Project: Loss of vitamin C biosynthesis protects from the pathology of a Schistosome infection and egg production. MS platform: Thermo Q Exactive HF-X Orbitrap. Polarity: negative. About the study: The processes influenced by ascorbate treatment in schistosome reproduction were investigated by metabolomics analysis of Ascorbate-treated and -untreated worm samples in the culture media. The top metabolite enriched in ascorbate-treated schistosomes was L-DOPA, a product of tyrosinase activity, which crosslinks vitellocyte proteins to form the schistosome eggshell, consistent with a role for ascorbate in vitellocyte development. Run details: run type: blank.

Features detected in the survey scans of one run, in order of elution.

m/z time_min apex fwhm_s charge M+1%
305.023 13.66 6.9e4 34 - -
173.957 13.68 2.7e5 135 - -
388.892 13.68 2.2e5 135 - -
255.226 13.68 1.5e5 37 - -
270.216 13.68 5.6e4 65 - -
183.103 13.68 5.4e4 22 - -
99.045 13.68 5.0e4 61 - -
154.087 13.68 5.0e4 47 - -
137.004 13.70 1.5e6 15 - -
165.015 13.70 3.0e5 17 - -
164.980 13.72 4.0e5 46 - -
94.993 13.72 3.9e5 22 - -
165.057 13.72 2.8e5 9 - -
178.970 13.72 5.7e4 124 - -
326.188 13.72 5.1e4 13 - -
155.004 13.73 2.7e5 6 - -
99.009 13.73 1.4e5 9 - -
96.977 13.73 7.2e4 12 - -
338.985 13.73 6.0e4 23 - -
87.020 13.73 5.1e4 19 - -
222.028 13.75 2.9e5 102 - -
165.015 13.75 2.6e5 25 - -
127.897 13.75 5.9e4 31 - -
291.028 13.75 5.4e4 50 - -
94.981 13.77 1.9e6 5 - -
137.036 13.77 6.8e4 24 - -
239.140 13.77 6.3e4 27 - -
219.007 13.77 5.4e4 16 - -
241.181 13.77 5.0e4 39 - -
330.921 13.79 2.0e5 87 - -
99.009 13.79 1.1e5 5 - -
140.986 13.79 9.6e4 59 - -
260.874 13.79 8.6e4 10 - -
178.973 13.79 6.3e4 14 - -
194.856 13.79 5.9e4 38 - -
128.037 13.79 5.0e4 116 - -
238.892 13.81 6.2e5 13 - -
160.949 13.81 5.9e4 82 - -
371.881 13.81 5.2e4 9 - -
164.981 13.83 2.6e5 32 - -
270.889 13.83 6.3e4 42 - -
389.891 13.83 5.5e4 9 - -
101.061 13.85 1.7e6 5 - -
255.310 13.85 1.5e5 50 - -
141.048 13.85 8.1e4 64 - -
179.010 13.85 6.7e4 58 - -
180.088 13.85 5.7e4 43 - -
490.840 13.85 5.2e4 31 - -
112.004 13.85 5.1e4 32 - -
137.004 13.87 1.6e6 9 - -
165.023 13.87 2.7e5 31 - -
119.037 13.87 1.2e5 23 - -
94.981 13.89 1.7e6 10 - -
77.040 13.89 7.5e4 10 - -
211.931 13.89 5.1e4 34 - -
156.991 13.91 1.8e6 17 - -
137.996 13.91 9.1e4 64 - -
165.008 13.91 7.1e4 21 - -
155.005 13.93 1.5e5 9 - -
145.087 13.93 8.2e4 15 - -
172.832 13.93 8.1e4 27 - -
310.915 13.95 1.7e5 135 - -
154.015 13.95 5.2e4 71 - -
99.020 13.95 5.1e4 7 - -
165.015 13.97 2.0e5 10 - -
77.040 13.97 7.1e4 5 - -
124.004 13.97 6.5e4 25 - -
251.947 13.97 6.2e4 82 - -
176.936 13.97 5.6e4 45 - -
101.061 13.99 1.6e6 9 - -
210.932 13.99 3.8e5 127 - -
156.994 13.99 9.5e4 78 - -
174.829 13.99 8.2e4 14 - -
179.018 13.99 7.3e4 22 - -
71.014 13.99 6.4e4 27 - -
125.024 13.99 5.9e4 88 - -
252.944 14.01 6.3e4 76 - -
406.902 14.02 9.6e5 127 - -
119.060 14.02 1.7e5 63 - -
255.241 14.02 1.1e5 35 - -
438.899 14.02 8.2e4 27 - -
261.017 14.02 4.9e4 20 - -
94.994 14.04 3.2e5 8 - -
179.017 14.04 6.8e4 22 - -
178.973 14.04 5.2e4 12 - -
144.067 14.04 5.1e4 34 - -
137.004 14.06 1.6e6 7 - -
99.009 14.06 1.3e5 32 - -
274.948 14.06 7.0e4 71 - -
154.998 14.06 5.4e4 7 - -
165.026 14.08 9.4e4 31 - -
470.895 14.08 7.7e4 34 - -
434.928 14.08 7.3e4 79 - -
254.961 14.08 5.9e4 34 - -
408.907 14.08 5.2e4 25 - -
165.059 14.10 4.1e5 49 - -
74.025 14.10 2.9e5 47 - -
119.059 14.10 1.8e5 74 - -
283.352 14.10 8.3e4 72 - -
155.038 14.10 7.6e4 45 - -
